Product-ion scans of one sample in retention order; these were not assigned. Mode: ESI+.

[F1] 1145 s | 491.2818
491.282 [100%] 466.881 [25%]
456.821 [25%] 449.827 [31%]
445.146 [27%] 430.893 [32%]
428.853 [26%] 428.251 [29%]
424.785 [37%] 419.833 [27%]
411.841 [28%] 408.876 [30%]
395.885 [34%] 394.814 [24%]
368.373 [35%] 361.857 [27%]
350.926 [40%] 321.039 [24%]

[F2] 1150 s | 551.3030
551.302 [100%] 491.358 [31%]
480.287 [79%] 479.279 [74%]
476.517 [29%] 462.086 [26%]
452.811 [29%] 447.176 [33%]
431.819 [30%] 415.875 [30%]
415.052 [34%] 411.930 [24%]
406.929 [29%] 398.871 [36%]
391.444 [48%] 387.849 [45%]
361.885 [25%] 328.905 [27%]

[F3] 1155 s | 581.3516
581.345 [100%] 579.340 [42%]
563.291 [32%] 559.677 [32%]
546.499 [35%] 539.378 [41%]
523.472 [37%] 497.272 [38%]
479.110 [50%] 478.797 [33%]
477.788 [34%] 459.503 [32%]
404.897 [48%] 382.668 [39%]
318.973 [29%] 253.047 [30%]
211.062 [43%] 105.110 [36%]

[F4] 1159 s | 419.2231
417.214 [88%] 405.855 [58%]
400.927 [45%] 398.198 [100%]
386.194 [52%] 379.932 [51%]
375.079 [47%] 374.140 [73%]
373.936 [57%] 361.208 [46%]
354.887 [44%] 338.871 [46%]
329.922 [45%] 324.993 [44%]
323.872 [52%] 322.206 [44%]
268.846 [53%] 187.775 [60%]

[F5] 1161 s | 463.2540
463.254 [100%] 461.240 [24%]
446.834 [24%] 406.249 [27%]
405.247 [66%] 403.167 [20%]
397.839 [20%] 391.239 [32%]
385.846 [25%] 377.861 [25%]
354.096 [31%] 347.193 [27%]
338.669 [27%] 335.711 [22%]
331.929 [23%] 328.911 [26%]
274.862 [22%] 229.103 [20%]

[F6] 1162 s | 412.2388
412.238 [100%] 390.653 [63%]
388.851 [50%] 386.846 [55%]
380.187 [63%] 364.856 [39%]
360.845 [41%] 359.230 [38%]
350.882 [47%] 349.874 [54%]
344.918 [40%] 342.371 [42%]
329.868 [43%] 304.225 [37%]
301.139 [39%] 298.897 [46%]
282.925 [55%] 171.120 [37%]

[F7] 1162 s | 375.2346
375.231 [100%] 372.903 [27%]
355.881 [35%] 354.873 [57%]
354.198 [27%] 354.171 [31%]
342.791 [32%] 338.878 [33%]
336.882 [43%] 330.088 [27%]
314.959 [31%] 301.913 [29%]
300.901 [37%] 299.902 [31%]
290.897 [39%] 267.088 [30%]
234.897 [27%] 134.992 [35%]

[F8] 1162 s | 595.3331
595.328 [100%] 590.320 [34%]
556.761 [23%] 550.011 [22%]
538.336 [23%] 537.275 [24%]
524.329 [25%] 524.292 [26%]
523.318 [23%] 503.888 [27%]
488.167 [28%] 482.071 [28%]
450.465 [25%] 438.801 [25%]
431.839 [28%] 379.869 [22%]
308.007 [27%] 269.143 [25%]

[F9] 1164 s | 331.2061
329.167 [66%] 314.863 [82%]
312.131 [76%] 304.107 [63%]
296.872 [66%] 292.884 [67%]
290.744 [79%] 280.878 [67%]
274.022 [63%] 234.930 [72%]
231.898 [94%] 231.103 [82%]
223.089 [69%] 199.036 [100%]
194.912 [70%] 183.974 [97%]
183.060 [61%] 125.996 [63%]

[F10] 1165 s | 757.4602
757.451 [100%] 731.799 [25%]
712.414 [22%] 681.242 [24%]
662.793 [23%] 577.515 [21%]
528.315 [18%] 486.823 [34%]
479.284 [24%] 460.305 [26%]
408.257 [19%] 405.349 [23%]
377.204 [19%] 240.140 [21%]
202.134 [19%] 184.073 [30%]
176.124 [19%] 108.095 [31%]

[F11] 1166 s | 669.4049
669.399 [100%] 667.101 [24%]
652.752 [25%] 644.800 [26%]
619.296 [38%] 591.712 [37%]
587.800 [34%] 584.830 [33%]
580.419 [33%] 574.732 [40%]
559.203 [31%] 533.805 [32%]
527.621 [34%] 523.828 [34%]
480.949 [32%] 473.002 [24%]
371.226 [24%] 321.831 [39%]

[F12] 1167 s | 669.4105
669.401 [100%] 667.424 [32%]
653.735 [33%] 617.118 [23%]
616.787 [30%] 588.786 [24%]
571.677 [26%] 570.076 [49%]
539.759 [34%] 504.005 [32%]
464.758 [28%] 438.855 [26%]
424.123 [39%] 382.168 [23%]
215.004 [36%] 156.081 [39%]
130.091 [54%] 80.891 [27%]

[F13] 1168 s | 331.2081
331.209 [100%] 328.101 [35%]
321.382 [36%] 310.887 [38%]
299.899 [38%] 297.891 [29%]
296.917 [41%] 273.170 [40%]
273.062 [32%] 267.118 [35%]
266.884 [29%] 262.050 [39%]
257.891 [35%] 254.870 [36%]
213.058 [33%] 212.924 [28%]
137.000 [28%] 131.009 [38%]

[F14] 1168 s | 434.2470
434.245 [100%] 410.177 [38%]
398.029 [34%] 388.870 [43%]
386.889 [29%] 378.905 [30%]
355.033 [28%] 354.872 [52%]
340.890 [33%] 332.855 [38%]
322.992 [33%] 314.846 [34%]
310.921 [37%] 301.081 [41%]
292.918 [52%] 217.085 [30%]
193.079 [32%] 191.048 [37%]

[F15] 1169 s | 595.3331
595.329 [100%] 538.366 [18%]
538.320 [31%] 537.333 [24%]
528.984 [19%] 520.108 [22%]
511.455 [22%] 507.371 [24%]
504.844 [20%] 491.970 [22%]
471.326 [25%] 446.872 [22%]
445.679 [23%] 444.891 [25%]
441.053 [17%] 422.935 [23%]
294.902 [24%] 287.144 [20%]

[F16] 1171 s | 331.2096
331.209 [100%] 329.240 [37%]
325.215 [37%] 309.188 [43%]
308.922 [45%] 307.233 [51%]
292.809 [48%] 278.929 [51%]
272.888 [48%] 258.972 [46%]
252.946 [36%] 218.928 [40%]
216.052 [67%] 200.940 [42%]
186.936 [45%] 182.966 [42%]
157.884 [34%] 131.907 [40%]

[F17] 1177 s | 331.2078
329.197 [79%] 299.895 [72%]
295.131 [71%] 291.107 [66%]
290.900 [100%] 287.044 [74%]
281.979 [79%] 261.911 [92%]
253.950 [62%] 252.972 [64%]
246.995 [71%] 244.956 [77%]
243.905 [80%] 243.132 [77%]
234.940 [64%] 213.039 [71%]
206.883 [62%] 205.923 [71%]

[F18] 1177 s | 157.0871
152.946 [36%] 147.111 [52%]
142.980 [34%] 138.934 [43%]
134.939 [64%] 134.060 [22%]
133.980 [100%] 131.948 [26%]
131.047 [31%] 125.991 [29%]
124.976 [79%] 112.957 [29%]
111.007 [44%] 106.963 [40%]
105.074 [47%] 97.958 [33%]
88.951 [48%]

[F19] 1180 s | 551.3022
551.309 [100%] 543.283 [35%]
540.853 [33%] 518.820 [33%]
505.451 [32%] 497.512 [37%]
493.302 [53%] 489.780 [32%]
453.746 [29%] 440.915 [39%]
435.246 [33%] 431.802 [37%]
424.863 [37%] 347.200 [29%]
289.152 [35%] 277.976 [35%]
134.044 [30%] 122.107 [34%]

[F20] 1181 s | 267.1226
267.123 [100%] 265.103 [27%]
251.002 [13%] 244.949 [22%]
243.017 [14%] 236.912 [19%]
230.933 [20%] 226.019 [25%]
219.930 [32%] 212.919 [53%]
210.049 [23%] 206.900 [22%]
203.919 [20%] 200.951 [14%]
182.939 [26%] 180.937 [15%]
174.955 [27%] 160.909 [11%]

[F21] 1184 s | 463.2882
463.286 [100%] 461.236 [9%]
447.015 [6%] 432.178 [6%]
422.837 [6%] 404.241 [10%]
396.416 [7%] 394.838 [5%]
391.235 [9%] 384.944 [6%]
383.984 [5%] 372.304 [6%]
361.279 [7%] 357.859 [6%]
330.095 [6%] 324.662 [6%]
313.200 [5%] 229.082 [6%]

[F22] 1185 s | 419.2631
419.263 [100%] 397.978 [5%]
387.202 [5%] 371.920 [5%]
355.891 [5%] 337.883 [6%]
322.877 [5%] 315.012 [5%]
312.894 [6%] 304.166 [5%]
299.142 [6%] 298.152 [4%]
297.850 [5%] 290.911 [5%]
268.924 [5%] 231.052 [5%]
212.927 [5%] 203.071 [5%]

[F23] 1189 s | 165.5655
159.031 [36%] 154.060 [97%]
146.059 [46%] 144.097 [45%]
139.004 [62%] 136.950 [42%]
133.983 [47%] 131.084 [44%]
127.941 [49%] 127.013 [43%]
125.985 [100%] 125.000 [43%]
115.989 [47%] 115.006 [36%]
108.992 [41%] 107.955 [47%]
47.003 [49%] 45.931 [38%]

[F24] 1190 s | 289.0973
289.101 [100%] 280.092 [39%]
271.081 [55%] 269.137 [42%]
262.062 [36%] 247.089 [63%]
246.118 [34%] 246.053 [36%]
231.073 [52%] 231.051 [66%]
226.103 [35%] 221.005 [37%]
205.997 [42%] 195.032 [43%]
166.986 [33%] 154.999 [36%]
139.006 [39%] 134.943 [39%]

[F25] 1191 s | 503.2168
503.213 [100%] 500.804 [12%]
466.285 [11%] 459.853 [10%]
443.822 [11%] 426.809 [12%]
422.274 [12%] 408.712 [13%]
307.112 [15%] 289.097 [21%]
271.088 [21%] 249.062 [17%]
233.057 [13%] 232.053 [12%]
231.052 [55%] 213.045 [46%]
196.039 [11%] 161.051 [12%]

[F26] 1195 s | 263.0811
263.079 [73%] 261.139 [37%]
260.975 [40%] 245.068 [100%]
244.931 [40%] 237.044 [39%]
229.070 [35%] 227.121 [40%]
227.062 [69%] 225.043 [48%]
217.093 [41%] 189.041 [36%]
183.031 [44%] 181.091 [40%]
181.040 [44%] 175.993 [42%]
153.033 [44%] 137.023 [39%]

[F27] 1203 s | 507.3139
507.314 [100%] 490.109 [4%]
472.536 [4%] 469.136 [5%]
447.293 [4%] 427.870 [4%]
425.172 [4%] 415.174 [10%]
321.117 [4%] 319.146 [4%]
294.186 [4%] 291.063 [4%]
278.123 [5%] 277.100 [6%]
263.075 [7%] 249.079 [5%]
245.079 [5%] 151.064 [4%]

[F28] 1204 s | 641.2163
639.392 [100%] 607.219 [19%]
581.362 [20%] 475.106 [21%]
474.158 [19%] 473.101 [20%]
472.105 [18%] 471.128 [25%]
471.113 [40%] 459.201 [20%]
454.111 [22%] 453.117 [32%]
451.158 [27%] 441.199 [24%]
307.818 [19%] 271.081 [18%]
233.084 [18%] 211.095 [34%]

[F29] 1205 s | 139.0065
99.755 [29%] 95.026 [78%]
93.776 [100%] 89.468 [80%]
61.241 [12%]

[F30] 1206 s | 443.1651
441.177 [12%] 431.170 [12%]
427.199 [10%] 307.002 [11%]
300.143 [11%] 258.105 [10%]
257.090 [14%] 257.056 [15%]
256.124 [24%] 255.120 [100%]
255.059 [20%] 255.019 [19%]
239.217 [10%] 235.019 [10%]
215.079 [10%] 199.115 [15%]
152.065 [10%] 120.054 [10%]

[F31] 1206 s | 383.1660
381.208 [18%] 362.198 [36%]
339.121 [17%] 333.115 [29%]
325.157 [22%] 319.147 [22%]
297.987 [26%] 246.071 [25%]
231.088 [20%] 217.102 [41%]
212.092 [22%] 211.090 [100%]
211.025 [40%] 197.117 [22%]
195.118 [21%] 194.080 [25%]
192.066 [28%] 177.126 [20%]

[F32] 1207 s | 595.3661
595.365 [100%] 593.308 [10%]
587.030 [4%] 537.308 [4%]
449.280 [4%] 445.189 [3%]
415.161 [4%] 407.174 [3%]
403.299 [4%] 348.172 [4%]
259.087 [5%] 233.075 [4%]
227.091 [3%] 227.061 [4%]
218.082 [4%] 217.096 [3%]
211.091 [5%] 185.051 [3%]

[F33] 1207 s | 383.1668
381.200 [22%] 358.082 [23%]
339.112 [21%] 339.057 [20%]
313.042 [19%] 283.059 [21%]
263.142 [23%] 249.087 [21%]
245.071 [21%] 212.095 [25%]
211.096 [100%] 197.115 [37%]
197.075 [25%] 195.126 [21%]
193.101 [24%] 193.081 [40%]
193.051 [28%] 148.026 [20%]

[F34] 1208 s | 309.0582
307.110 [27%] 306.671 [26%]
291.044 [23%] 289.078 [21%]
264.938 [22%] 247.104 [22%]
247.082 [25%] 246.067 [25%]
245.067 [83%] 239.835 [25%]
229.154 [22%] 225.117 [27%]
222.070 [27%] 211.093 [100%]
210.880 [26%] 181.779 [22%]
179.047 [22%] 48.945 [20%]

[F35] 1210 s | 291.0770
270.126 [27%] 269.989 [29%]
263.080 [59%] 251.929 [27%]
247.912 [27%] 245.070 [100%]
231.079 [24%] 229.094 [32%]
227.060 [60%] 217.088 [59%]
216.090 [26%] 199.059 [36%]
191.015 [28%] 179.035 [26%]
165.029 [36%] 153.025 [29%]
116.938 [39%] 103.955 [34%]

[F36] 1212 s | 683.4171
683.419 [100%] 665.875 [24%]
653.892 [24%] 573.276 [23%]
567.297 [30%] 525.104 [23%]
522.960 [23%] 498.147 [25%]
492.064 [25%] 471.106 [26%]
435.251 [24%] 243.136 [27%]
237.011 [27%] 233.072 [24%]
211.066 [24%] 210.113 [23%]
201.115 [25%] 186.124 [27%]

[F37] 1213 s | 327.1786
309.061 [100%] 302.044 [43%]
291.962 [43%] 291.044 [70%]
289.055 [45%] 280.939 [49%]
273.031 [60%] 271.127 [45%]
261.036 [59%] 234.072 [54%]
229.040 [39%] 227.063 [43%]
208.008 [45%] 197.930 [39%]
187.905 [41%] 176.980 [38%]
165.003 [50%] 153.067 [38%]

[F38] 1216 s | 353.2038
353.203 [100%] 350.704 [28%]
343.133 [27%] 342.096 [26%]
320.915 [26%] 302.047 [28%]
299.881 [25%] 297.898 [29%]
273.098 [31%] 263.082 [34%]
258.920 [31%] 248.943 [25%]
224.020 [25%] 199.026 [26%]
151.112 [30%] 134.059 [28%]
107.085 [30%] 97.063 [24%]

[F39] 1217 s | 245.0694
229.066 [35%] 228.072 [47%]
227.057 [100%] 216.947 [34%]
214.937 [42%] 209.022 [50%]
202.927 [37%] 202.086 [34%]
199.910 [33%] 195.028 [58%]
185.043 [33%] 183.042 [42%]
173.111 [40%] 171.034 [34%]
153.017 [33%] 149.008 [40%]
124.996 [48%] 107.089 [37%]

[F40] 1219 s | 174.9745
174.975 [100%] 164.052 [38%]
157.965 [67%] 157.016 [64%]
156.959 [87%] 155.964 [41%]
143.006 [50%] 142.990 [37%]
138.967 [36%] 138.945 [59%]
135.913 [41%] 130.075 [40%]
120.941 [42%] 113.940 [40%]
97.958 [36%] 92.065 [38%]
91.066 [38%] 81.991 [41%]

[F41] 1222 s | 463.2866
463.285 [100%] 419.186 [18%]
404.822 [16%] 401.199 [19%]
392.869 [23%] 391.086 [18%]
368.870 [24%] 354.917 [20%]
352.889 [18%] 348.941 [23%]
324.233 [23%] 314.871 [20%]
303.012 [16%] 266.037 [19%]
247.120 [23%] 225.085 [16%]
194.917 [16%] 86.909 [18%]

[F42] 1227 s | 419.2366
417.244 [100%] 416.224 [35%]
409.276 [44%] 395.436 [34%]
387.387 [41%] 382.853 [32%]
376.884 [37%] 359.355 [33%]
353.076 [27%] 338.074 [36%]
334.813 [41%] 300.133 [26%]
280.865 [37%] 267.047 [39%]
254.131 [29%] 225.085 [32%]
134.058 [40%] 133.051 [40%]

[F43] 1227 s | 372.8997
355.157 [40%] 354.884 [100%]
353.697 [54%] 353.660 [41%]
337.879 [45%] 329.154 [40%]
322.374 [49%] 321.885 [62%]
316.139 [44%] 314.166 [61%]
312.371 [52%] 299.975 [44%]
291.899 [58%] 275.110 [41%]
270.152 [55%] 208.069 [42%]
181.081 [44%] 134.062 [39%]

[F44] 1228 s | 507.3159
507.315 [100%] 505.293 [69%]
487.970 [20%] 472.752 [26%]
472.354 [26%] 465.006 [25%]
449.272 [22%] 446.877 [24%]
420.975 [21%] 418.865 [30%]
409.826 [26%] 382.868 [29%]
346.886 [19%] 278.896 [19%]
259.148 [28%] 217.006 [24%]
194.915 [24%] 147.015 [29%]

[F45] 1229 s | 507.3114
507.319 [100%] 505.371 [15%]
505.300 [27%] 505.233 [17%]
493.047 [17%] 443.914 [15%]
438.822 [15%] 415.076 [15%]
406.492 [19%] 362.872 [17%]
296.838 [13%] 287.074 [14%]
285.167 [18%] 278.092 [14%]
201.064 [16%] 189.030 [15%]
167.084 [17%] 109.067 [17%]

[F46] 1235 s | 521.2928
521.291 [100%] 507.491 [52%]
503.589 [35%] 503.188 [24%]
501.819 [26%] 500.488 [26%]
498.495 [29%] 497.153 [31%]
489.992 [28%] 481.268 [29%]
472.134 [26%] 461.941 [28%]
451.491 [35%] 449.277 [42%]
436.131 [32%] 359.362 [28%]
296.095 [34%] 262.842 [29%]

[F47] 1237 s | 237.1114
237.111 [100%] 234.953 [70%]
221.123 [21%] 218.960 [29%]
217.941 [20%] 210.950 [23%]
204.932 [28%] 199.930 [24%]
198.933 [27%] 191.939 [26%]
185.948 [32%] 184.023 [32%]
174.992 [29%] 172.043 [31%]
163.078 [24%] 156.976 [26%]
143.087 [23%] 136.984 [32%]

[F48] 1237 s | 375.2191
375.222 [100%] 373.445 [16%]
372.205 [14%] 355.873 [13%]
354.887 [16%] 347.876 [14%]
315.683 [18%] 311.002 [13%]
290.911 [17%] 270.973 [17%]
263.133 [14%] 254.953 [14%]
239.060 [18%] 201.114 [18%]
195.910 [15%] 181.081 [14%]
131.107 [16%] 115.038 [15%]

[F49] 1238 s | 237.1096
237.110 [100%] 229.067 [21%]
222.177 [22%] 221.081 [21%]
218.940 [35%] 212.964 [21%]
209.934 [25%] 200.968 [25%]
198.925 [26%] 198.826 [21%]
192.011 [27%] 191.163 [20%]
182.937 [21%] 179.990 [25%]
173.949 [20%] 164.909 [23%]
143.997 [22%] 134.943 [20%]

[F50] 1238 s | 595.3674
595.365 [100%] 593.664 [9%]
593.351 [25%] 593.290 [11%]
591.606 [11%] 567.766 [13%]
488.066 [11%] 483.972 [11%]
462.278 [10%] 451.791 [10%]
423.840 [23%] 365.175 [13%]
332.393 [14%] 309.226 [10%]
301.129 [12%] 295.244 [12%]
249.012 [13%] 159.136 [10%]

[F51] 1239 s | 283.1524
283.151 [100%] 277.933 [36%]
269.919 [51%] 267.953 [34%]
242.902 [33%] 239.927 [36%]
231.106 [32%] 224.893 [78%]
205.892 [43%] 194.088 [32%]
193.944 [40%] 184.943 [31%]
155.929 [34%] 142.985 [34%]
134.980 [38%] 125.944 [38%]
125.100 [38%] 110.975 [38%]

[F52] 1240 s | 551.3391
551.340 [100%] 549.319 [38%]
539.369 [29%] 500.781 [21%]
497.308 [17%] 479.302 [17%]
479.132 [21%] 472.985 [25%]
449.212 [22%] 446.225 [19%]
421.309 [21%] 392.116 [16%]
377.888 [17%] 331.144 [16%]
295.144 [21%] 245.072 [21%]
213.049 [18%] 174.048 [21%]

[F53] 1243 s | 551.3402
551.335 [100%] 549.324 [73%]
528.494 [26%] 522.368 [27%]
500.435 [30%] 472.851 [33%]
456.818 [38%] 450.440 [44%]
449.815 [26%] 440.969 [38%]
424.827 [38%] 412.842 [31%]
392.668 [37%] 359.320 [24%]
168.934 [22%] 162.099 [33%]
115.955 [22%] 92.912 [30%]

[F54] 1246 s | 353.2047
353.205 [100%] 337.686 [37%]
322.906 [36%] 317.919 [38%]
317.154 [34%] 315.206 [30%]
311.872 [30%] 305.948 [52%]
304.898 [36%] 296.938 [43%]
285.987 [54%] 279.883 [34%]
248.949 [27%] 234.955 [52%]
230.934 [30%] 229.070 [38%]
201.090 [29%] 188.110 [31%]

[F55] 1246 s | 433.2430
417.201 [54%] 414.930 [71%]
394.870 [56%] 376.239 [47%]
375.235 [42%] 361.227 [40%]
356.289 [71%] 346.845 [50%]
339.112 [43%] 328.930 [87%]
320.819 [68%] 317.193 [65%]
304.104 [57%] 302.874 [51%]
208.083 [76%] 172.066 [96%]
113.082 [44%] 103.081 [100%]

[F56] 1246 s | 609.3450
609.347 [100%] 550.431 [35%]
538.304 [39%] 537.792 [32%]
537.336 [68%] 534.859 [26%]
489.913 [30%] 486.341 [36%]
484.234 [36%] 476.837 [32%]
443.776 [35%] 430.844 [34%]
427.861 [31%] 333.892 [31%]
325.168 [26%] 257.151 [24%]
236.910 [25%] 158.019 [29%]

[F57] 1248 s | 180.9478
177.031 [45%] 163.945 [35%]
159.967 [32%] 156.981 [43%]
152.948 [39%] 141.961 [35%]
141.046 [55%] 140.954 [75%]
139.006 [33%] 138.049 [27%]
134.944 [31%] 128.102 [39%]
123.040 [100%] 120.956 [49%]
111.076 [35%] 110.971 [31%]
108.998 [41%] 80.871 [39%]

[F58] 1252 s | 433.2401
433.237 [100%] 422.065 [32%]
408.889 [34%] 394.025 [35%]
387.144 [29%] 380.847 [31%]
376.232 [52%] 362.888 [29%]
359.193 [35%] 347.953 [41%]
310.914 [40%] 279.022 [31%]
259.132 [29%] 250.149 [32%]
211.074 [37%] 151.090 [45%]
148.099 [31%] 133.088 [30%]

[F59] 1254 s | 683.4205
683.422 [100%] 681.411 [23%]
658.063 [16%] 644.509 [22%]
635.424 [19%] 622.374 [15%]
608.753 [22%] 592.768 [17%]
588.096 [20%] 512.135 [16%]
490.296 [20%] 474.210 [20%]
457.196 [17%] 353.113 [18%]
324.187 [17%] 214.095 [24%]
195.106 [16%] 104.055 [17%]

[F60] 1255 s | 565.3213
565.321 [100%] 534.495 [25%]
532.360 [17%] 507.293 [21%]
502.818 [18%] 500.800 [18%]
494.315 [27%] 493.307 [33%]
493.293 [27%] 492.955 [17%]
477.915 [18%] 477.776 [20%]
455.319 [21%] 373.994 [19%]
370.890 [20%] 305.072 [23%]
293.187 [21%] 259.023 [18%]

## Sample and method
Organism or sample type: Mus musculus
MS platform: maXis
This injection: material: serum
Study: Autism MIA mouse model 20140808
Tags: proteomics
Repository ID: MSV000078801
